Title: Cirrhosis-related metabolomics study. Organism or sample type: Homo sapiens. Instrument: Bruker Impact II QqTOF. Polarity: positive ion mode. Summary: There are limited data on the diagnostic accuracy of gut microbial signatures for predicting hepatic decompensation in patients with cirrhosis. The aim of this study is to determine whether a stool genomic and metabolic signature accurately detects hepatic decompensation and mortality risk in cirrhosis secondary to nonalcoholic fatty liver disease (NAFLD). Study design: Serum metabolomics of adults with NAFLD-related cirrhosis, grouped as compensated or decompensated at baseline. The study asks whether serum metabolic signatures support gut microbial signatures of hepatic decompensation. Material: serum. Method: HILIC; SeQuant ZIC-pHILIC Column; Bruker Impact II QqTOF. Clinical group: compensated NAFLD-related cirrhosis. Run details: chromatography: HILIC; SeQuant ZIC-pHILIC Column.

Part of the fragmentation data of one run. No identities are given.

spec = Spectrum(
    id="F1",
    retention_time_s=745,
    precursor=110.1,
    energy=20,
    masses=[82.1],
    heights=[100]
)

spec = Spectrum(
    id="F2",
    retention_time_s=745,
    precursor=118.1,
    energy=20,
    masses=[72.1, 118.1],
    heights=[23, 100]
)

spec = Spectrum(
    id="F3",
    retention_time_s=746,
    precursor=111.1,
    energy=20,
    masses=[82.1],
    heights=[100]
)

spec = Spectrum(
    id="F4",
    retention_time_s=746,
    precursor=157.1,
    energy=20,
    masses=[81.0, 82.1, 83.1, 93.0, 95.1, 110.1, 111.1, 111.1],
    heights=[3, 10, 19, 8, 6, 100, 2, 6]
)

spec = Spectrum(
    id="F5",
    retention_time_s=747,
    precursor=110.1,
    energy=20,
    masses=[82.1, 83.1, 110.1],
    heights=[98, 100, 67]
)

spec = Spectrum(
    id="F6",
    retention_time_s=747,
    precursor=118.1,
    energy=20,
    masses=[118.1],
    heights=[100]
)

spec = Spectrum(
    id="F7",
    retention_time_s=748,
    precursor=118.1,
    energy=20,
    masses=[118.1],
    heights=[100]
)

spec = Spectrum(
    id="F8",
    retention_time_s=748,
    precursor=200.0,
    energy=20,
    masses=[99.0],
    heights=[100]
)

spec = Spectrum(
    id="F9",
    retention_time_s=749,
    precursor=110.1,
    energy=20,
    masses=[82.1, 83.1],
    heights=[100, 100]
)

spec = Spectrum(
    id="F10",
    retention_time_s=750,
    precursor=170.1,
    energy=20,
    masses=[96.1, 109.1, 124.1, 170.1],
    heights=[90, 60, 100, 48]
)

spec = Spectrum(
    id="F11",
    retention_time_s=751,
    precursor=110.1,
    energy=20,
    masses=[82.1, 83.1, 110.1],
    heights=[91, 83, 100]
)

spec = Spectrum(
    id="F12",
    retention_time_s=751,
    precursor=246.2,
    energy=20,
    masses=[246.2],
    heights=[100]
)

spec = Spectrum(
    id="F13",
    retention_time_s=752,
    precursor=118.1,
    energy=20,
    masses=[118.1],
    heights=[100]
)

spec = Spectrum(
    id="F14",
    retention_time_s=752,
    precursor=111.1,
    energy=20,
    masses=[82.1, 83.1, 111.1],
    heights=[100, 92, 99]
)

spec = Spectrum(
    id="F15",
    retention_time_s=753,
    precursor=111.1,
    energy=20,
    masses=[82.1, 83.1, 111.1],
    heights=[100, 96, 99]
)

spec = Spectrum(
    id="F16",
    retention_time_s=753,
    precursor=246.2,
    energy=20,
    masses=[70.1, 88.1, 246.2],
    heights=[14, 15, 100]
)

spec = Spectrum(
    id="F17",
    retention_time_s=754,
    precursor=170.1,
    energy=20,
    masses=[96.1, 109.1, 124.1, 170.1],
    heights=[100, 62, 89, 53]
)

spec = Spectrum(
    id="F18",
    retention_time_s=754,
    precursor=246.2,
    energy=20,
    masses=[88.1, 246.2],
    heights=[26, 100]
)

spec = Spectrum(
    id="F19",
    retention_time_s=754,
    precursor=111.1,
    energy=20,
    masses=[82.1, 83.1, 111.1],
    heights=[100, 46, 61]
)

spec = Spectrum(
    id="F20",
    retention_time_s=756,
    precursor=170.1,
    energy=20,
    masses=[96.1, 109.1, 124.1, 170.1],
    heights=[100, 83, 96, 59]
)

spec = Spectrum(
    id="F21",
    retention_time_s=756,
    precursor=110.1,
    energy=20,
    masses=[82.1, 83.1, 110.1],
    heights=[100, 88, 68]
)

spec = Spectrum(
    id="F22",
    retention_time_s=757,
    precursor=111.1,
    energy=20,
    masses=[82.1, 83.1],
    heights=[100, 69]
)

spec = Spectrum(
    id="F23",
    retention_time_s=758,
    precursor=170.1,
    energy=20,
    masses=[96.1, 109.1, 124.1, 170.1],
    heights=[100, 44, 97, 63]
)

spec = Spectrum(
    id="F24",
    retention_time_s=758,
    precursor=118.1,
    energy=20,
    masses=[118.1],
    heights=[100]
)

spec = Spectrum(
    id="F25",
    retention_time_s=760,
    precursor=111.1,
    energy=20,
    masses=[82.1, 83.1],
    heights=[100, 68]
)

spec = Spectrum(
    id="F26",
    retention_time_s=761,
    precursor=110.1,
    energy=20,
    masses=[82.1, 83.1, 110.1],
    heights=[94, 100, 77]
)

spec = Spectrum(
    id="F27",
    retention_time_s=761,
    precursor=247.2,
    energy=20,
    masses=[88.1, 247.2],
    heights=[100, 63]
)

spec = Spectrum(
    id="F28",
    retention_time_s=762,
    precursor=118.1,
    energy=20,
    masses=[118.1],
    heights=[100]
)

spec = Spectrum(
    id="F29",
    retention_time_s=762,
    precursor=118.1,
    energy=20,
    masses=[118.1],
    heights=[100]
)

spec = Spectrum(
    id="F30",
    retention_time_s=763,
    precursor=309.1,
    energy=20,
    masses=[84.0, 97.0, 130.1, 208.1, 225.1, 273.1, 291.1, 295.2, 309.1],
    heights=[34, 65, 83, 39, 35, 100, 85, 86, 57]
)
